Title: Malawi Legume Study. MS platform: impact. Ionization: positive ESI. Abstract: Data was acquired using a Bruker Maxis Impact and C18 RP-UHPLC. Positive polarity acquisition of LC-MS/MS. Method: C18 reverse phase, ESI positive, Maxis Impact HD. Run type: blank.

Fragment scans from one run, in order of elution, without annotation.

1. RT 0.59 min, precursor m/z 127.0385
127.038 (100), 84.959 (39), 102.970 (11), 116.971 (6), 81.035 (5)

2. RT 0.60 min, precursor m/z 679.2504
365.136 (100), 337.103 (49), 366.139 (28), 338.100 (8), 337.065 (5), 330.945 (5), 301.984 (4), 451.003 (4), 354.080 (3), 623.994 (3)

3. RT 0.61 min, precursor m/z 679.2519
365.137 (100), 337.102 (33), 366.134 (12), 365.093 (9), 367.137 (7), 587.124 (4), 336.842 (4), 338.101 (4), 618.210 (4), 337.182 (3)

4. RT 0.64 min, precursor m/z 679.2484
365.135 (100), 337.104 (45), 366.138 (33), 338.104 (15), 389.462 (4), 638.300 (4), 321.005 (4), 172.151 (4), 329.762 (4), 546.513 (4)

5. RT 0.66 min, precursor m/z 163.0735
163.076 (100), 105.034 (24), 140.063 (14), 148.038 (8), 141.036 (7), 125.983 (7), 153.009 (7)

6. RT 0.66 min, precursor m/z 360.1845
163.074 (100), 105.035 (38), 164.079 (27), 149.058 (14), 169.098 (9), 99.115 (9), 341.187 (7), 315.262 (6), 149.017 (6), 287.962 (6)

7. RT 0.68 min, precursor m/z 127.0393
127.037 (100), 84.961 (19), 120.980 (6), 108.040 (4), 102.971 (3), 85.056 (2)

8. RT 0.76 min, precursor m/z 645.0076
149.061 (100), 337.083 (81), 404.938 (70), 537.359 (67), 330.995 (60), 401.056 (56), 407.068 (54), 428.939 (51), 456.926 (51), 508.809 (51)

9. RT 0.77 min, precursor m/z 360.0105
163.076 (100), 105.032 (27), 164.078 (18), 157.043 (9), 311.870 (7), 191.023 (6), 343.150 (6), 177.017 (6), 340.192 (5), 106.036 (5)

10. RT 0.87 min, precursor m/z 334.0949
149.059 (100), 150.062 (12), 105.035 (9), 106.036 (3), 95.050 (2)

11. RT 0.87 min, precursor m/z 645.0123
645.011 (100), 149.060 (62), 315.121 (52), 337.104 (45), 317.217 (26), 305.136 (25), 320.922 (22), 506.170 (20), 620.008 (20), 305.792 (20)

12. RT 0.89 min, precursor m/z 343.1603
163.074 (100), 105.034 (24), 164.072 (16), 341.269 (10), 165.163 (9), 191.035 (9), 145.067 (9), 231.988 (8), 261.996 (8), 136.931 (7)

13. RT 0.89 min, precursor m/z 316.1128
149.059 (100), 150.062 (11), 105.034 (10)

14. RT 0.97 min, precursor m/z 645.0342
149.062 (100), 337.094 (51), 525.708 (44), 622.032 (44), 411.971 (43), 510.850 (37), 540.024 (37), 330.037 (36), 447.930 (36), 282.090 (35)

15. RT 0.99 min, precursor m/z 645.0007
149.058 (100), 645.004 (100), 334.095 (58), 482.435 (49), 338.125 (48), 337.098 (45), 237.002 (43), 235.026 (39), 335.962 (39), 150.059 (37)

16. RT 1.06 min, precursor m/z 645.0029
149.060 (100), 318.086 (36), 509.899 (35), 421.004 (31), 599.866 (31), 584.032 (30), 304.193 (29), 369.167 (29), 391.213 (28), 234.950 (27)

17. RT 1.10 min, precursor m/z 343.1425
163.074 (100), 105.033 (48), 164.078 (12), 203.992 (7), 313.721 (5), 247.077 (5), 268.978 (5), 341.114 (5), 156.111 (5), 198.023 (5)

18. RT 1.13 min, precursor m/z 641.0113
337.102 (100), 303.936 (98), 334.100 (85), 263.061 (78), 308.984 (71), 617.967 (68), 346.958 (66), 400.091 (66), 621.877 (66), 602.022 (63)

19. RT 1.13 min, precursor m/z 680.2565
365.137 (100), 337.103 (39), 366.133 (26), 338.106 (9), 622.027 (7), 409.789 (5), 193.167 (4), 443.919 (4), 446.989 (4), 257.203 (4)

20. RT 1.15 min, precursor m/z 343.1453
163.075 (100), 105.033 (43), 164.080 (22), 293.155 (8), 149.061 (7), 196.992 (7), 221.031 (7), 292.891 (7), 319.929 (7), 285.048 (7)

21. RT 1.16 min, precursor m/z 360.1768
163.073 (100), 164.081 (17), 105.034 (16), 275.147 (7), 283.020 (7), 120.979 (6), 245.955 (6), 189.047 (6), 268.072 (5), 199.997 (5)

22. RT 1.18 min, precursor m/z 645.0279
337.102 (100), 149.060 (86), 315.126 (41), 389.090 (38), 558.212 (36), 90.977 (35), 240.936 (32), 350.951 (32), 105.034 (31), 531.019 (29)

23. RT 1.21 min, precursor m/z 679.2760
365.135 (100), 337.101 (56), 366.141 (28), 338.108 (10), 531.569 (6), 646.506 (6), 365.029 (4), 323.124 (4), 290.835 (3), 366.062 (3)

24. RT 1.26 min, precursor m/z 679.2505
365.137 (100), 337.104 (48), 366.141 (32), 338.110 (9), 339.113 (8), 320.889 (5), 622.031 (4), 367.148 (4), 529.895 (4), 364.979 (4)

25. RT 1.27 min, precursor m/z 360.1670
163.075 (100), 105.034 (21), 164.075 (10), 222.002 (6), 123.080 (6), 263.074 (5), 287.942 (5), 294.196 (5), 315.036 (5), 145.057 (5)

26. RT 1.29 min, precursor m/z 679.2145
365.132 (100), 337.104 (65), 366.139 (30), 367.169 (7), 622.018 (7), 602.451 (6), 338.102 (6), 302.022 (6), 321.015 (6), 243.762 (5)

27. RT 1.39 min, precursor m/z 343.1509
163.075 (100), 105.033 (48), 164.075 (13), 187.140 (7), 285.024 (7), 231.054 (6), 309.222 (5), 127.069 (5), 313.136 (5), 95.068 (4)

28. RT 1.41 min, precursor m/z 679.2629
365.136 (100), 337.104 (70), 366.141 (24), 338.104 (6), 402.409 (5), 622.036 (5), 337.238 (5), 621.989 (5), 337.300 (4), 495.777 (4)

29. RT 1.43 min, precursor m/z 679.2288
365.132 (100), 337.103 (77), 366.138 (24), 338.110 (10), 367.142 (5), 622.040 (5), 438.356 (4), 365.335 (4), 479.004 (4), 337.051 (4)

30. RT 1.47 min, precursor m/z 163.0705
105.034 (100), 92.060 (18), 159.973 (17), 84.955 (15), 145.064 (15), 160.073 (15), 157.998 (11)

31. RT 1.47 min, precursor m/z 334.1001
149.059 (100), 105.034 (15), 150.064 (14), 160.989 (5), 151.064 (4), 149.032 (4), 304.004 (2), 285.949 (2), 159.085 (2), 326.897 (2)

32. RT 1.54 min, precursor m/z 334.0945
149.059 (100), 150.066 (14), 105.033 (9), 151.066 (5), 219.120 (2), 191.031 (2), 237.987 (2), 221.052 (2)

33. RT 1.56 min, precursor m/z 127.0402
127.038 (100), 84.961 (20), 122.958 (6), 85.946 (5), 110.060 (5), 104.021 (5), 84.048 (5), 120.977 (5), 81.024 (5), 80.040 (4)

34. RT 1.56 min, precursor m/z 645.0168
645.009 (100), 337.103 (26), 524.471 (19), 149.057 (18), 336.975 (17), 641.501 (17), 371.121 (17), 338.892 (16), 452.743 (16), 521.000 (16)

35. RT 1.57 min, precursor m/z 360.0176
163.075 (100), 164.078 (22), 267.072 (16), 105.034 (14), 347.991 (9), 180.980 (8), 218.088 (8), 326.151 (7), 215.020 (6), 348.103 (6)

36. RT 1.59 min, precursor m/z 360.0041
163.074 (100), 105.035 (19), 163.049 (15), 149.057 (14), 328.188 (10), 287.945 (8), 192.949 (8), 216.091 (8), 77.037 (7), 233.116 (7)

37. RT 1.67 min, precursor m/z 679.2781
365.133 (100), 337.104 (81), 366.141 (19), 338.111 (18), 125.032 (8), 554.506 (7), 158.958 (5), 279.953 (5), 338.058 (5), 306.933 (5)

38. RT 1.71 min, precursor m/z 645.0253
645.016 (100), 337.102 (75), 149.058 (59), 332.144 (41), 184.950 (31), 334.095 (30), 602.837 (30), 405.021 (29), 315.121 (28), 540.960 (25)

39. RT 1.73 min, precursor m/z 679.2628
365.137 (100), 337.102 (61), 366.141 (20), 248.951 (6), 529.619 (5), 367.139 (5), 303.979 (5), 338.110 (5), 484.102 (4), 418.137 (4)

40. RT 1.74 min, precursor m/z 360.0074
163.076 (100), 105.032 (35), 164.077 (16), 330.847 (13), 297.000 (9), 325.107 (7), 291.165 (7), 330.953 (7), 357.024 (7), 264.979 (6)

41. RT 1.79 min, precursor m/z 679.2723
365.137 (100), 337.105 (46), 366.143 (24), 338.110 (20), 246.854 (5), 335.210 (5), 469.921 (5), 260.156 (5), 622.051 (5), 367.144 (4)

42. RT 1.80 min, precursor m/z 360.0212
163.074 (100), 164.080 (14), 105.036 (11), 241.953 (7), 354.015 (7), 217.964 (7), 307.382 (7), 245.926 (6), 345.905 (6), 238.921 (6)

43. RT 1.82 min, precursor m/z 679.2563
365.135 (100), 337.104 (46), 366.139 (21), 338.109 (12), 339.120 (4), 622.041 (3), 336.149 (3), 559.482 (3), 367.146 (3), 389.945 (3)

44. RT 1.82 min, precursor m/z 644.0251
149.061 (100), 206.001 (62), 285.090 (58), 434.099 (57), 308.117 (53), 332.148 (53), 334.100 (53), 383.932 (53), 515.895 (53), 337.108 (52)

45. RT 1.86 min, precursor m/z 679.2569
365.134 (100), 337.103 (51), 366.138 (25), 338.116 (8), 367.131 (5), 457.087 (4), 149.060 (4), 313.715 (4), 369.069 (4), 407.047 (4)

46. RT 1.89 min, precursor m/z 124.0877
124.087 (100), 79.055 (13), 84.959 (8)

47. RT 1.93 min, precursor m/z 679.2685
365.139 (100), 337.104 (58), 366.138 (29), 338.114 (12), 339.121 (8), 367.139 (6), 373.441 (4), 323.989 (4), 163.077 (4), 491.900 (4)

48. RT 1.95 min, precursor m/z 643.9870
149.059 (100), 282.091 (50), 602.017 (44), 641.009 (38), 502.679 (37), 337.095 (33), 640.956 (29), 214.937 (27), 212.013 (26), 232.963 (26)

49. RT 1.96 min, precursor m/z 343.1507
163.075 (100), 105.032 (19), 164.076 (16), 195.016 (6), 341.191 (6), 303.115 (5), 193.120 (5), 217.130 (5), 175.909 (4), 165.085 (4)

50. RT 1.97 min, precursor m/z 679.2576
365.135 (100), 337.105 (64), 366.137 (25), 338.109 (14), 367.145 (4), 452.501 (3), 365.253 (3), 539.465 (3), 606.990 (3), 339.108 (3)

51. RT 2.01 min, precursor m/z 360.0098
163.073 (100), 164.075 (13), 305.164 (12), 105.033 (9), 251.085 (7), 270.009 (7), 286.946 (6), 338.901 (6), 163.048 (5), 304.995 (5)

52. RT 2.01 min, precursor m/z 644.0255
149.058 (100), 641.007 (93), 315.122 (68), 227.947 (47), 484.054 (46), 335.029 (43), 584.885 (43), 599.589 (43), 480.926 (40), 510.523 (40)

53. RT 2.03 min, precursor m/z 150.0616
105.033 (100), 150.062 (77), 147.042 (24), 122.020 (23), 78.041 (12), 140.031 (11), 86.993 (10), 95.051 (10), 106.038 (10), 132.102 (10)

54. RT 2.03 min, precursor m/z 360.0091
163.074 (100), 164.076 (21), 106.036 (13), 105.034 (12), 296.012 (10), 304.969 (9), 165.087 (8), 159.056 (8), 275.037 (7), 300.905 (7)

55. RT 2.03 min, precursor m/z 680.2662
365.137 (100), 337.105 (44), 366.140 (18), 338.105 (12), 506.926 (4), 367.140 (4), 476.977 (3), 597.540 (3), 105.030 (3), 548.623 (3)

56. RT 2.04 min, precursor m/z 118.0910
101.350 (100)

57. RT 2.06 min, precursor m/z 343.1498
163.075 (100), 105.032 (21), 164.080 (11), 234.124 (7), 123.045 (6), 179.032 (5), 150.057 (5), 296.996 (5), 217.126 (5), 259.054 (5)

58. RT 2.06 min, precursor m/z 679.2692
365.135 (100), 337.105 (37), 366.135 (24), 338.106 (7), 365.052 (5), 360.899 (4), 464.520 (4), 392.101 (4), 365.082 (3), 298.988 (3)

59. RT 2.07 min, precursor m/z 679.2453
365.136 (100), 337.102 (47), 366.139 (23), 338.099 (9), 333.130 (5), 339.338 (4), 482.087 (4), 222.143 (4), 388.901 (3), 522.501 (3)

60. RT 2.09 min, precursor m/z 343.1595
163.075 (100), 105.033 (32), 164.076 (16), 254.930 (7), 146.057 (5), 165.064 (5), 187.108 (5), 316.923 (5), 163.036 (5), 106.034 (4)

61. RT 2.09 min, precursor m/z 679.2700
365.135 (100), 337.105 (46), 366.131 (19), 338.110 (7), 338.082 (4), 622.029 (4), 367.155 (4), 96.933 (4), 433.256 (4), 337.061 (3)

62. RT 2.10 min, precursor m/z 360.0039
163.076 (100), 106.032 (9), 149.065 (9), 254.092 (9), 225.039 (8), 343.167 (8), 105.035 (8), 284.879 (8), 160.991 (7), 313.839 (7)

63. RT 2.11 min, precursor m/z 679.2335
365.136 (100), 337.106 (56), 366.140 (20), 338.112 (8), 367.139 (6), 298.971 (4), 377.405 (4), 408.909 (3), 344.009 (3), 267.036 (3)

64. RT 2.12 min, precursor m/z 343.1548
163.074 (100), 164.078 (26), 105.034 (24), 283.980 (6), 285.074 (6), 283.023 (5), 327.211 (5), 150.060 (4), 106.036 (4), 310.216 (4)

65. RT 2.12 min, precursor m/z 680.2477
365.135 (100), 337.105 (52), 366.142 (20), 338.108 (17), 367.133 (5), 622.021 (4), 579.808 (4), 509.080 (3), 169.036 (3), 613.920 (3)

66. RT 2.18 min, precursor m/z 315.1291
149.060 (100), 150.063 (12), 105.034 (11), 106.039 (2)

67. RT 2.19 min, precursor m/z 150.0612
105.035 (100), 150.059 (68), 106.037 (31), 148.025 (18), 132.098 (11), 91.058 (10), 128.020 (10), 77.038 (7)

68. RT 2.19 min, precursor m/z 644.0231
640.997 (100), 149.059 (87), 602.016 (70), 622.070 (61), 280.049 (60), 352.833 (51), 597.292 (51), 531.489 (48), 237.067 (45), 326.275 (45)

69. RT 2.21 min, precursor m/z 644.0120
644.014 (100), 334.097 (15), 641.009 (14), 149.062 (12), 315.118 (12), 602.008 (12), 536.046 (10), 501.912 (9), 424.857 (8), 423.085 (8)

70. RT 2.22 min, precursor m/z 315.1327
149.059 (100), 150.062 (11), 105.033 (10)

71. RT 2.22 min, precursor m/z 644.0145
644.008 (100), 149.060 (14), 337.118 (8), 641.016 (6), 489.661 (6), 361.903 (6), 411.143 (6), 602.006 (6), 571.068 (5), 455.023 (5)

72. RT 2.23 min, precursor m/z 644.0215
337.089 (100), 323.906 (65), 402.489 (65), 623.870 (65), 538.008 (63), 279.024 (59), 462.867 (59), 565.039 (59), 616.053 (59), 289.974 (54)

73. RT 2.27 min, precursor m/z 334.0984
149.059 (100), 150.063 (16), 105.033 (10), 334.098 (7), 215.024 (5), 149.031 (5), 300.923 (3), 266.982 (3), 315.071 (3), 95.054 (3)

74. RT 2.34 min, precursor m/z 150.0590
105.033 (100), 132.002 (15), 106.036 (12), 139.052 (8), 104.011 (8), 140.024 (8), 144.986 (8), 146.031 (6), 88.011 (5)

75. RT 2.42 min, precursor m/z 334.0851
149.060 (100), 150.062 (15), 105.035 (9), 197.016 (3), 113.130 (2), 151.065 (2)

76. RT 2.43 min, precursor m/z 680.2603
365.135 (100), 337.104 (67), 366.144 (19), 318.905 (4), 338.136 (4), 365.017 (4), 321.182 (3), 241.041 (3), 338.098 (3), 402.950 (3)

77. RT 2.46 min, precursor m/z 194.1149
194.117 (100), 135.042 (17), 170.981 (17), 174.034 (10), 133.084 (9), 188.971 (9), 98.060 (7), 188.924 (7), 160.989 (6), 175.030 (6)

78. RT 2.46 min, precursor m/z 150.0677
105.033 (100), 150.064 (52), 92.014 (16), 137.029 (11), 127.040 (10), 129.022 (9), 132.103 (8), 132.003 (8)

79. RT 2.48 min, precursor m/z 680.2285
365.134 (100), 337.103 (60), 366.139 (29), 367.141 (11), 487.095 (5), 338.110 (4), 339.105 (4), 210.923 (4), 554.033 (4), 317.954 (4)

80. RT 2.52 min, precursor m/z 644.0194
644.013 (100), 337.100 (24), 311.967 (10), 627.905 (10), 280.020 (9), 641.370 (8), 285.072 (8), 399.063 (7), 409.149 (7), 520.142 (7)

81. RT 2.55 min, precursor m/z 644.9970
337.098 (100), 149.059 (96), 315.127 (88), 359.907 (79), 396.384 (73), 301.082 (65), 203.104 (63), 335.055 (60), 548.699 (60), 334.117 (56)

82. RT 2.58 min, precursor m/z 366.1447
304.928 (100), 352.730 (84), 277.050 (79), 173.097 (74), 230.035 (72), 297.119 (67), 228.914 (65), 243.102 (65), 337.159 (58), 86.094 (53)

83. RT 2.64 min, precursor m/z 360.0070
163.074 (100), 105.037 (15), 283.982 (13), 141.990 (12), 261.009 (11), 301.107 (9), 331.215 (9), 317.075 (8), 336.741 (8), 219.018 (7)

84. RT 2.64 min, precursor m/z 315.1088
149.059 (100), 150.062 (13), 105.034 (13), 149.024 (3)

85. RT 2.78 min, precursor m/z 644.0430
641.003 (100), 468.998 (91), 538.030 (84), 416.921 (78), 602.018 (78), 245.031 (69), 392.991 (60), 510.434 (60), 366.881 (56), 441.124 (56)

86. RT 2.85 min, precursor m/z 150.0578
105.034 (100), 104.010 (22), 106.036 (15), 121.024 (15), 110.012 (11), 132.102 (11)

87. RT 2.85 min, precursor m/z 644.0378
149.060 (100), 465.043 (39), 329.161 (36), 142.957 (35), 587.047 (33), 309.070 (30), 426.457 (30), 548.980 (30), 565.160 (29), 586.919 (28)

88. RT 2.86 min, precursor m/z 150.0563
105.033 (100), 91.014 (10), 95.052 (9), 127.000 (8), 146.027 (8), 114.027 (7), 122.015 (7), 128.021 (7), 140.945 (5), 142.968 (5)

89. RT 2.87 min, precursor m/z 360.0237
163.074 (100), 202.997 (13), 303.114 (11), 297.076 (10), 270.852 (8), 272.987 (8), 285.060 (8), 177.019 (8), 149.054 (7), 179.056 (7)

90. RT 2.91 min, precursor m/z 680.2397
365.137 (100), 337.104 (52), 366.142 (19), 338.107 (6), 368.150 (6), 434.438 (5), 337.066 (5), 365.053 (5), 555.283 (4), 266.809 (4)

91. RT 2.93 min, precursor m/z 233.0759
233.079 (100), 90.978 (9), 145.963 (8), 133.098 (8), 210.942 (8), 200.041 (7), 76.971 (6), 218.064 (6), 151.035 (6), 168.921 (5)

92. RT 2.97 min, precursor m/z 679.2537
365.135 (100), 337.106 (50), 338.108 (23), 366.137 (21), 365.074 (6), 367.141 (4), 345.849 (4), 362.038 (3), 365.329 (3), 428.408 (3)

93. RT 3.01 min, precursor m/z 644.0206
337.103 (100), 602.019 (69), 149.060 (64), 330.877 (47), 409.496 (45), 311.310 (44), 248.978 (43), 471.520 (40), 564.774 (40), 279.963 (39)

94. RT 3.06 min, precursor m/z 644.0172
644.011 (100), 215.019 (15), 396.836 (12), 337.093 (11), 268.942 (9), 338.094 (9), 181.120 (8), 238.917 (8), 245.069 (8), 518.892 (8)

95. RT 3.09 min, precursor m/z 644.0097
644.008 (100), 641.016 (15), 242.883 (14), 323.935 (11), 552.945 (10), 637.191 (10), 521.403 (10), 553.989 (10), 582.468 (10), 393.087 (9)

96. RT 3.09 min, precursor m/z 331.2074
149.059 (100), 331.207 (18), 150.063 (14), 329.196 (4), 149.018 (3), 105.035 (3), 149.181 (3), 329.170 (2)

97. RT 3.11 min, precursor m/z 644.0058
644.013 (100), 149.059 (27), 211.750 (15), 641.006 (14), 315.119 (13), 282.097 (9), 390.939 (9), 132.987 (8), 558.893 (8), 414.087 (8)

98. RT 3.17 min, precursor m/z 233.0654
215.031 (100), 105.034 (85), 231.149 (67), 166.012 (65), 193.128 (59), 186.181 (57), 109.060 (48), 205.002 (48), 173.076 (46), 197.015 (46)

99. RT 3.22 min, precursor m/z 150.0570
105.033 (100), 137.031 (14), 77.041 (14), 131.094 (14), 79.054 (12), 122.021 (10), 126.968 (10), 131.032 (10), 108.023 (9), 131.998 (9)

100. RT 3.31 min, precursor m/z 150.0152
105.034 (100), 150.013 (40), 132.009 (21), 106.038 (13), 123.987 (10), 98.021 (9), 80.993 (8), 124.086 (6)
